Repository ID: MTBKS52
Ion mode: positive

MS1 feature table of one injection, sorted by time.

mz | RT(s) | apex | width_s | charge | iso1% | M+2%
401.940 | 1019 | 2.0e1 | 6 | - | - | -
519.456 | 1019 | 1.5e1 | 3 | - | - | -
136.025 | 1019 | 1.0e1 | 4 | - | - | -
621.444 | 1019 | 3.5e1 | 6 | - | - | -
593.412 | 1019 | 3.3e1 | 7 | - | - | -
284.185 | 1019 | 3.2e1 | 4 | - | - | -
561.511 | 1019 | 1.9e1 | 6 | - | - | -
406.331 | 1020 | 4.9e1 | 5 | - | - | -
698.670 | 1020 | 2.9e1 | 9 | - | - | -
682.626 | 1020 | 2.2e1 | 5 | - | - | -
645.617 | 1020 | 2.1e1 | 5 | - | - | -
393.305 | 1020 | 2.8e1 | 5 | - | - | -
487.352 | 1020 | 2.4e1 | 5 | - | - | -
598.619 | 1020 | 1.6e1 | 4 | - | - | -
531.373 | 1020 | 1.1e1 | 4 | - | - | -
607.603 | 1021 | 3.3e1 | 3 | - | - | -
701.692 | 1021 | 1.5e1 | 5 | - | - | -
456.846 | 1021 | 1.3e1 | 4 | - | - | -
414.270 | 1021 | 2.9e1 | 7 | - | - | -
520.490 | 1021 | 2.4e1 | 5 | - | - | -
561.522 | 1021 | 2.4e1 | 7 | - | - | -
523.495 | 1021 | 2.0e1 | 6 | - | - | -
515.360 | 1022 | 2.7e1 | 4 | - | - | -
508.490 | 1022 | 2.4e1 | 9 | - | - | -
667.692 | 1022 | 2.1e1 | 6 | - | - | -
628.589 | 1022 | 4.2e1 | 10 | - | - | -
603.560 | 1022 | 2.8e1 | 11 | - | - | -
598.635 | 1022 | 2.2e1 | 5 | - | - | -
627.574 | 1022 | 2.0e1 | 6 | - | - | -
470.474 | 1022 | 1.3e1 | 7 | - | - | -
672.641 | 1023 | 4.4e1 | 18 | 1 | 59 | -
510.505 | 1023 | 3.8e1 | 12 | - | - | -
534.507 | 1023 | 2.9e1 | 3 | - | - | -
326.875 | 1023 | 2.2e1 | 5 | - | - | -
599.507 | 1023 | 2.0e1 | 5 | - | - | -
728.707 | 1023 | 1.9e1 | 6 | - | - | -
542.572 | 1023 | 1.6e1 | 7 | - | - | -
557.476 | 1023 | 1.6e1 | 4 | - | - | -
591.568 | 1023 | 3.4e1 | 6 | - | - | -
556.587 | 1023 | 2.4e1 | 5 | - | - | -
615.568 | 1023 | 2.3e1 | 7 | - | - | -
555.572 | 1023 | 1.9e1 | 2 | - | - | -
701.678 | 1023 | 1.8e1 | 5 | - | - | -
744.724 | 1023 | 1.8e1 | 5 | - | - | -
630.596 | 1024 | 5.0e1 | 3 | - | - | -
562.536 | 1024 | 5.0e1 | 22 | - | - | -
658.624 | 1024 | 4.5e1 | 7 | - | - | -
642.607 | 1024 | 4.2e1 | 7 | - | - | -
684.636 | 1024 | 2.7e1 | 7 | - | - | -
542.555 | 1024 | 2.4e1 | 5 | - | - | -
326.880 | 1024 | 2.0e1 | 11 | - | - | -
821.559 | 1024 | 2.0e1 | 7 | - | - | -
671.628 | 1024 | 1.9e1 | 4 | - | - | -
482.474 | 1024 | 1.8e1 | 6 | - | - | -
588.545 | 1024 | 5.1e1 | 13 | - | - | -
577.549 | 1024 | 4.9e1 | 4 | - | - | -
690.696 | 1024 | 4.5e1 | 7 | - | - | -
688.668 | 1024 | 4.0e1 | 10 | - | - | -
859.604 | 1024 | 3.9e1 | 4 | - | - | -
563.527 | 1024 | 3.6e1 | 4 | - | - | -
512.521 | 1024 | 3.5e1 | 8 | - | - | -
523.513 | 1024 | 2.5e1 | 4 | - | - | -
612.646 | 1024 | 2.3e1 | 9 | - | - | -
770.730 | 1024 | 1.1e1 | 4 | - | - | -
553.553 | 1025 | 3.5e1 | 6 | - | - | -
304.975 | 1025 | 3.4e1 | 16 | - | - | -
716.700 | 1025 | 3.4e1 | 8 | - | - | -
665.489 | 1025 | 2.2e1 | 6 | - | - | -
545.467 | 1025 | 1.9e1 | 5 | - | - | -
640.560 | 1025 | 1.7e1 | 6 | - | - | -
717.689 | 1025 | 1.4e1 | 4 | - | - | -
215.125 | 1025 | 3.2e1 | 6 | - | - | -
546.501 | 1025 | 2.8e1 | 9 | - | - | -
506.476 | 1025 | 2.0e1 | 4 | - | - | -
575.399 | 1025 | 1.8e1 | 6 | - | - | -
259.162 | 1025 | 1.4e1 | 5 | - | - | -
503.422 | 1025 | 1.2e1 | 4 | - | - | -
569.849 | 1025 | 1.1e1 | 4 | - | - | -
860.629 | 1026 | 3.2e1 | 3 | - | - | -
691.702 | 1026 | 2.5e1 | 8 | - | - | -
359.236 | 1026 | 1.7e1 | 7 | - | - | -
466.436 | 1026 | 1.6e1 | 3 | - | - | -
652.677 | 1026 | 5.0e1 | 10 | 1 | 59 | -
607.589 | 1026 | 4.9e1 | 6 | - | - | -
609.613 | 1026 | 4.8e1 | 17 | - | - | -
709.516 | 1026 | 4.6e1 | 3 | - | - | -
526.537 | 1026 | 4.1e1 | 35 | - | - | -
666.690 | 1026 | 3.9e1 | 5 | - | - | -
603.568 | 1026 | 3.4e1 | 8 | - | - | -
645.608 | 1026 | 3.2e1 | 7 | - | - | -
680.703 | 1026 | 3.1e1 | 9 | - | - | -
1103.754 | 1026 | 2.7e1 | 3 | 1 | 74 | -
217.109 | 1026 | 2.3e1 | 6 | - | - | -
498.497 | 1026 | 2.2e1 | 8 | - | - | -
520.478 | 1026 | 2.2e1 | 4 | - | - | -
535.505 | 1026 | 2.1e1 | 9 | - | - | -
609.488 | 1026 | 1.7e1 | 4 | - | - | -
492.450 | 1026 | 1.6e1 | 5 | - | - | -
454.448 | 1026 | 1.3e1 | 5 | - | - | -
681.492 | 1026 | 1.2e1 | 3 | - | - | -
567.566 | 1027 | 4.5e1 | 19 | - | - | -
469.930 | 1027 | 4.4e1 | 8 | - | - | -
548.519 | 1027 | 4.1e1 | 8 | - | - | -
531.386 | 1027 | 3.0e1 | 6 | - | - | -
589.550 | 1027 | 2.9e1 | 11 | - | - | -
401.944 | 1027 | 2.8e1 | 7 | - | - | -
728.719 | 1027 | 2.3e1 | 5 | - | - | -
414.274 | 1027 | 2.2e1 | 4 | - | - | -
760.748 | 1027 | 1.7e1 | 6 | - | - | -
743.721 | 1027 | 1.4e1 | 3 | - | - | -
571.604 | 1027 | 1.3e1 | 3 | - | - | -
468.444 | 1027 | 1.2e1 | 4 | - | - | -
676.681 | 1027 | 5.0e1 | 4 | - | - | -
686.655 | 1027 | 3.9e1 | 9 | - | - | -
102.129 | 1027 | 3.0e1 | 19 | - | - | -
597.621 | 1027 | 3.0e1 | 7 | - | - | -
514.538 | 1027 | 1.7e1 | 5 | - | - | -
605.589 | 1028 | 4.0e1 | 7 | - | - | -
617.583 | 1028 | 3.5e1 | 11 | - | - | -
698.681 | 1028 | 2.1e1 | 4 | - | - | -
533.488 | 1028 | 1.3e1 | 3 | - | - | -
591.562 | 1028 | 4.3e1 | 10 | - | - | -
656.616 | 1028 | 3.7e1 | 12 | 1 | 62 | -
569.586 | 1028 | 2.9e1 | 6 | - | - | -
689.165 | 1028 | 2.6e1 | 7 | 2 | 104 | -
686.206 | 1028 | 2.6e1 | 8 | - | - | -
587.522 | 1028 | 2.5e1 | 11 | - | - | -
558.500 | 1028 | 2.2e1 | 10 | - | - | -
746.765 | 1028 | 1.8e1 | 4 | - | - | -
462.849 | 1028 | 1.4e1 | 3 | - | - | -
690.688 | 1029 | 5.1e1 | 14 | - | - | -
595.600 | 1029 | 4.9e1 | 5 | - | - | -
549.512 | 1029 | 3.7e1 | 10 | - | - | -
637.654 | 1029 | 3.3e1 | 6 | - | - | -
555.564 | 1029 | 3.2e1 | 5 | - | - | -
215.130 | 1029 | 2.9e1 | 4 | - | - | -
506.470 | 1029 | 2.7e1 | 5 | - | - | -
625.654 | 1029 | 2.7e1 | 6 | - | - | -
530.844 | 1029 | 1.8e1 | 10 | - | - | -
559.382 | 1029 | 1.6e1 | 9 | - | - | -
147.935 | 1029 | 1.2e1 | 7 | - | - | -
644.611 | 1029 | 4.7e1 | 13 | - | - | -
399.318 | 1029 | 3.6e1 | 7 | - | - | -
730.710 | 1029 | 3.0e1 | 3 | - | - | -
698.214 | 1029 | 3.0e1 | 4 | - | - | -
694.727 | 1029 | 2.6e1 | 5 | - | - | -
679.697 | 1029 | 2.2e1 | 4 | - | - | -
545.480 | 1029 | 2.1e1 | 10 | - | - | -
102.091 | 1029 | 1.9e1 | 12 | - | - | -
699.658 | 1029 | 1.8e1 | 4 | - | - | -
440.952 | 1029 | 1.6e1 | 12 | - | - | -
505.448 | 1029 | 1.5e1 | 5 | - | - | -
684.210 | 1030 | 4.7e1 | 6 | - | - | -
524.522 | 1030 | 4.6e1 | 8 | 1 | 53 | -
621.619 | 1030 | 4.5e1 | 11 | - | - | -
553.548 | 1030 | 4.4e1 | 13 | - | - | -
647.625 | 1030 | 4.1e1 | 4 | - | - | -
399.308 | 1030 | 3.7e1 | 10 | - | - | -
677.683 | 1030 | 3.3e1 | 7 | - | - | -
498.902 | 1030 | 2.4e1 | 7 | - | - | -
699.222 | 1030 | 2.3e1 | 6 | - | - | -
571.481 | 1030 | 2.1e1 | 6 | - | - | -
559.396 | 1030 | 2.0e1 | 5 | - | - | -
105.959 | 1030 | 1.1e1 | 5 | - | - | -
772.760 | 1030 | 1.1e1 | 4 | - | - | -
443.326 | 1030 | 5.0e1 | 12 | - | - | -
579.568 | 1030 | 4.8e1 | 24 | - | - | -
584.607 | 1030 | 3.2e1 | 8 | - | - | -
570.602 | 1030 | 3.0e1 | 10 | - | - | -
643.606 | 1030 | 2.5e1 | 7 | - | - | -
728.704 | 1030 | 2.4e1 | 4 | - | - | -
712.662 | 1030 | 2.3e1 | 3 | - | - | -
500.518 | 1030 | 1.4e1 | 6 | - | - | -
304.973 | 1031 | 4.5e1 | 8 | - | - | -
534.505 | 1031 | 3.7e1 | 6 | - | - | -
551.530 | 1031 | 3.4e1 | 19 | - | - | -
687.659 | 1031 | 3.1e1 | 4 | - | - | -
860.620 | 1031 | 3.1e1 | 6 | - | - | -
653.695 | 1031 | 2.4e1 | 4 | - | - | -
673.896 | 1031 | 2.0e1 | 10 | - | - | -
559.502 | 1031 | 2.0e1 | 7 | - | - | -
732.738 | 1031 | 1.8e1 | 5 | - | - | -
608.884 | 1031 | 1.7e1 | 5 | - | - | -
654.643 | 1031 | 4.1e1 | 4 | - | - | -
628.587 | 1031 | 3.9e1 | 3 | - | - | -
215.127 | 1031 | 3.8e1 | 8 | - | - | -
663.663 | 1031 | 3.7e1 | 8 | - | - | -
561.520 | 1031 | 3.6e1 | 5 | - | - | -
496.490 | 1031 | 3.0e1 | 9 | - | - | -
544.488 | 1031 | 2.8e1 | 3 | - | - | -
720.733 | 1031 | 2.5e1 | 13 | - | - | -
484.494 | 1031 | 2.2e1 | 6 | - | - | -
625.548 | 1031 | 1.7e1 | 5 | - | - | -
841.793 | 1031 | 1.4e1 | 6 | - | - | -
550.528 | 1032 | 4.9e1 | 4 | - | - | -
577.551 | 1032 | 4.9e1 | 3 | - | - | -
560.511 | 1032 | 3.8e1 | 5 | - | - | -
566.887 | 1032 | 3.4e1 | 8 | - | - | -
629.586 | 1032 | 2.7e1 | 13 | - | - | -
599.513 | 1032 | 2.4e1 | 5 | - | - | -
197.979 | 1032 | 1.9e1 | 14 | - | - | -
658.626 | 1032 | 5.1e1 | 8 | - | - | -
567.569 | 1032 | 4.8e1 | 25 | - | - | -
644.616 | 1032 | 4.7e1 | 3 | - | - | -
672.652 | 1032 | 4.6e1 | 4 | - | - | -
600.551 | 1032 | 4.5e1 | 30 | - | - | -
229.142 | 1032 | 3.5e1 | 12 | - | - | -
539.533 | 1032 | 3.3e1 | 6 | - | - | -
507.466 | 1032 | 1.6e1 | 5 | - | - | -
548.515 | 1033 | 4.7e1 | 3 | - | - | -
591.574 | 1033 | 3.7e1 | 4 | - | - | -
186.151 | 1033 | 2.2e1 | 22 | - | - | -
540.438 | 1033 | 1.2e1 | 3 | - | - | -
611.625 | 1034 | 3.8e1 | 8 | - | - | -
619.602 | 1034 | 3.8e1 | 10 | - | - | -
766.738 | 1034 | 1.8e1 | 4 | - | - | -
576.414 | 1034 | 1.6e1 | 5 | - | - | -
593.579 | 1034 | 5.1e1 | 12 | - | - | -
628.579 | 1034 | 3.9e1 | 4 | - | - | -
563.537 | 1034 | 3.9e1 | 24 | - | - | -
355.283 | 1034 | 2.9e1 | 10 | - | - | -
339.349 | 1034 | 2.6e1 | 3 | - | - | -
640.687 | 1034 | 2.4e1 | 5 | - | - | -
669.613 | 1034 | 2.0e1 | 6 | - | - | -
705.831 | 1034 | 1.9e1 | 6 | - | - | -
492.450 | 1034 | 1.7e1 | 5 | - | - | -
478.437 | 1034 | 1.7e1 | 4 | - | - | -
541.437 | 1034 | 1.4e1 | 5 | - | - | -
524.521 | 1035 | 4.3e1 | 6 | - | - | -
522.499 | 1035 | 4.2e1 | 11 | - | - | -
565.551 | 1035 | 4.1e1 | 28 | - | - | -
577.544 | 1035 | 3.8e1 | 2 | - | - | -
589.542 | 1035 | 3.6e1 | 4 | - | - | -
619.447 | 1035 | 3.1e1 | 7 | - | - | -
659.633 | 1035 | 2.5e1 | 3 | - | - | -
601.557 | 1035 | 2.5e1 | 2 | - | - | -
585.520 | 1035 | 2.5e1 | 4 | - | - | -
607.443 | 1035 | 1.9e1 | 5 | - | - | -
414.282 | 1035 | 1.6e1 | 5 | - | - | -
399.313 | 1035 | 4.7e1 | 4 | - | - | -
688.678 | 1035 | 4.6e1 | 21 | - | - | -
690.681 | 1035 | 4.5e1 | 5 | - | - | -
574.535 | 1035 | 4.5e1 | 21 | - | - | -
647.638 | 1035 | 4.2e1 | 5 | - | - | -
182.192 | 1035 | 3.2e1 | 28 | - | - | -
508.484 | 1035 | 3.1e1 | 10 | - | - | -
673.651 | 1035 | 3.0e1 | 10 | - | - | -
556.582 | 1035 | 2.6e1 | 8 | - | - | -
488.389 | 1035 | 2.5e1 | 5 | - | - | -
359.241 | 1035 | 1.6e1 | 4 | - | - | -
514.528 | 1035 | 1.6e1 | 3 | - | - | -
331.214 | 1035 | 1.3e1 | 9 | - | - | -
738.675 | 1035 | 1.3e1 | 6 | - | - | -
621.614 | 1036 | 5.0e1 | 9 | - | - | -
688.665 | 1036 | 4.8e1 | 8 | - | - | -
469.924 | 1036 | 4.0e1 | 18 | - | - | -
422.341 | 1036 | 3.8e1 | 6 | - | - | -
570.480 | 1036 | 2.7e1 | 5 | - | - | -
609.501 | 1036 | 1.4e1 | 6 | - | - | -
496.478 | 1036 | 3.1e1 | 5 | - | - | -
520.480 | 1036 | 2.9e1 | 6 | - | - | -
420.319 | 1036 | 2.7e1 | 3 | - | - | -
537.915 | 1036 | 2.5e1 | 18 | - | - | -
444.342 | 1036 | 2.1e1 | 3 | - | - | -
702.859 | 1036 | 1.9e1 | 7 | - | - | -
697.681 | 1036 | 1.2e1 | 6 | - | - | -
748.765 | 1036 | 1.2e1 | 5 | - | - | -
562.538 | 1037 | 5.2e1 | 3 | - | - | -
670.627 | 1037 | 4.3e1 | 15 | - | - | -
103.958 | 1037 | 2.0e1 | 10 | - | - | -
557.492 | 1037 | 1.8e1 | 3 | - | - | -
498.496 | 1037 | 1.6e1 | 6 | - | - | -
679.540 | 1037 | 1.2e1 | 3 | - | - | -
399.317 | 1037 | 4.1e1 | 6 | - | - | -
613.535 | 1037 | 2.8e1 | 15 | - | - | -
504.449 | 1037 | 1.6e1 | 6 | - | - | -
362.930 | 1038 | 4.9e1 | 14 | - | - | -
304.979 | 1038 | 3.9e1 | 8 | - | - | -
716.706 | 1038 | 3.3e1 | 5 | - | - | -
326.874 | 1038 | 2.7e1 | 6 | - | - | -
724.693 | 1038 | 1.8e1 | 4 | - | - | -
569.857 | 1038 | 1.7e1 | 5 | - | - | -
644.925 | 1038 | 1.3e1 | 4 | - | - | -
497.480 | 1038 | 1.2e1 | 7 | - | - | -
443.329 | 1038 | 4.4e1 | 11 | - | - | -
560.510 | 1038 | 3.8e1 | 5 | - | - | -
586.534 | 1038 | 2.7e1 | 7 | - | - | -
575.415 | 1038 | 2.6e1 | 5 | - | - | -
385.304 | 1038 | 1.4e1 | 5 | - | - | -
624.433 | 1038 | 1.2e1 | 3 | - | - | -
637.640 | 1039 | 4.4e1 | 3 | - | - | -
698.665 | 1039 | 3.3e1 | 6 | - | - | -
102.127 | 1039 | 2.3e1 | 5 | - | - | -
686.533 | 1039 | 1.5e1 | 3 | - | - | -
500.506 | 1039 | 1.5e1 | 4 | - | - | -
649.650 | 1039 | 4.1e1 | 7 | - | - | -
591.570 | 1039 | 4.1e1 | 10 | - | - | -
672.643 | 1039 | 4.0e1 | 6 | - | - | -
647.620 | 1039 | 4.0e1 | 7 | - | - | -
651.658 | 1039 | 4.0e1 | 19 | - | - | -
508.488 | 1039 | 3.0e1 | 8 | - | - | -
146.983 | 1039 | 2.7e1 | 6 | - | - | -
598.628 | 1039 | 2.6e1 | 17 | - | - | -
605.910 | 1039 | 2.3e1 | 5 | - | - | -
605.582 | 1040 | 5.1e1 | 10 | - | - | -
623.641 | 1040 | 4.3e1 | 5 | - | - | -
401.940 | 1040 | 3.6e1 | 12 | - | - | -
589.552 | 1040 | 3.2e1 | 5 | - | - | -
512.520 | 1040 | 2.8e1 | 4 | - | - | -
530.837 | 1040 | 2.6e1 | 5 | - | - | -
629.573 | 1040 | 2.6e1 | 4 | - | - | -
508.946 | 1040 | 1.9e1 | 3 | - | - | -
339.352 | 1040 | 1.8e1 | 5 | - | - | -
756.729 | 1040 | 1.7e1 | 2 | - | - | -
393.296 | 1040 | 1.5e1 | 7 | - | - | -
468.452 | 1040 | 1.2e1 | 6 | - | - | -
812.817 | 1040 | 1.1e1 | 4 | - | - | -
692.709 | 1040 | 4.5e1 | 4 | - | - | -
680.700 | 1040 | 3.8e1 | 3 | - | - | -
665.679 | 1040 | 3.0e1 | 8 | - | - | -
686.669 | 1040 | 2.9e1 | 3 | - | - | -
603.575 | 1040 | 2.9e1 | 4 | - | - | -
542.564 | 1040 | 2.9e1 | 3 | - | - | -
496.488 | 1040 | 2.6e1 | 10 | - | - | -
718.735 | 1040 | 2.4e1 | 4 | - | - | -
531.385 | 1040 | 2.4e1 | 5 | - | - | -
544.484 | 1040 | 2.2e1 | 5 | - | - | -
1022.634 | 1040 | 1.7e1 | 4 | - | - | -
301.155 | 1040 | 1.6e1 | 3 | - | - | -
170.098 | 1040 | 1.1e1 | 7 | - | - | -
551.536 | 1041 | 4.8e1 | 10 | - | - | -
642.586 | 1041 | 4.1e1 | 3 | - | - | -
823.541 | 1041 | 3.8e1 | 9 | - | - | -
619.610 | 1041 | 3.8e1 | 4 | - | - | -
569.579 | 1041 | 3.7e1 | 9 | - | - | -
549.522 | 1041 | 3.2e1 | 12 | - | - | -
556.584 | 1041 | 3.0e1 | 3 | - | - | -
703.686 | 1041 | 2.2e1 | 7 | - | - | -
521.478 | 1041 | 2.2e1 | 3 | - | - | -
665.521 | 1041 | 2.0e1 | 5 | - | - | -
259.153 | 1041 | 1.8e1 | 9 | - | - | -
530.475 | 1041 | 1.2e1 | 5 | - | - | -
588.550 | 1041 | 5.2e1 | 19 | - | - | -
338.342 | 1041 | 5.1e1 | 5 | - | - | -
609.619 | 1041 | 4.8e1 | 6 | - | - | -
656.624 | 1041 | 3.8e1 | 4 | - | - | -
589.544 | 1041 | 3.2e1 | 3 | - | - | -
102.130 | 1041 | 3.2e1 | 16 | - | - | -
730.708 | 1041 | 2.5e1 | 9 | - | - | -
627.555 | 1041 | 2.0e1 | 8 | - | - | -
644.902 | 1041 | 1.3e1 | 4 | - | - | -
581.579 | 1042 | 4.6e1 | 23 | - | - | -
700.668 | 1042 | 3.3e1 | 6 | - | - | -
528.559 | 1042 | 2.3e1 | 5 | - | - | -
433.332 | 1042 | 1.9e1 | 5 | - | - | -
365.890 | 1042 | 1.1e1 | 4 | - | - | -
524.515 | 1042 | 4.9e1 | 6 | - | - | -
666.681 | 1042 | 4.4e1 | 3 | - | - | -
510.505 | 1042 | 3.8e1 | 9 | - | - | -
677.677 | 1042 | 3.2e1 | 6 | - | - | -
583.596 | 1042 | 2.9e1 | 5 | - | - | -
712.665 | 1042 | 2.7e1 | 5 | - | - | -
605.902 | 1042 | 2.7e1 | 19 | - | - | -
136.021 | 1042 | 1.6e1 | 3 | - | - | -
420.336 | 1042 | 1.4e1 | 5 | - | - | -
468.459 | 1042 | 1.3e1 | 6 | - | - | -
761.750 | 1042 | 1.0e1 | 4 | - | - | -
563.537 | 1043 | 3.6e1 | 5 | - | - | -
718.720 | 1043 | 3.2e1 | 14 | - | - | -
535.509 | 1043 | 2.7e1 | 6 | - | - | -
634.879 | 1043 | 2.6e1 | 8 | - | - | -
796.759 | 1043 | 2.0e1 | 5 | - | - | -
517.444 | 1043 | 1.7e1 | 3 | - | - | -
243.127 | 1043 | 1.2e1 | 4 | - | - | -
560.520 | 1043 | 4.2e1 | 7 | - | - | -
684.645 | 1043 | 3.9e1 | 12 | - | - | -
575.533 | 1043 | 3.7e1 | 4 | - | - | -
455.316 | 1043 | 3.3e1 | 8 | - | - | -
631.595 | 1043 | 3.2e1 | 12 | - | - | -
639.671 | 1043 | 3.1e1 | 10 | - | - | -
555.574 | 1043 | 2.8e1 | 4 | - | - | -
619.437 | 1043 | 2.1e1 | 7 | - | - | -
339.345 | 1043 | 1.7e1 | 6 | - | - | -
663.464 | 1043 | 1.5e1 | 5 | - | - | -
977.781 | 1043 | 1.1e1 | 4 | - | - | -
623.444 | 1044 | 4.9e1 | 10 | - | - | -
716.716 | 1044 | 3.3e1 | 9 | - | - | -
533.479 | 1044 | 2.5e1 | 6 | - | - | -
766.731 | 1044 | 1.5e1 | 7 | - | - | -
505.449 | 1044 | 1.2e1 | 5 | - | - | -
273.168 | 1044 | 4.9e1 | 4 | - | - | -
469.932 | 1044 | 4.3e1 | 3 | - | - | -
572.510 | 1044 | 3.8e1 | 7 | - | - | -
612.625 | 1044 | 3.2e1 | 4 | - | - | -
487.367 | 1044 | 2.9e1 | 6 | - | - | -
549.509 | 1044 | 2.9e1 | 4 | - | - | -
741.882 | 1044 | 2.0e1 | 8 | - | - | -
433.339 | 1044 | 1.8e1 | 7 | - | - | -
642.597 | 1045 | 4.8e1 | 4 | - | - | -
577.545 | 1045 | 4.1e1 | 5 | - | - | -
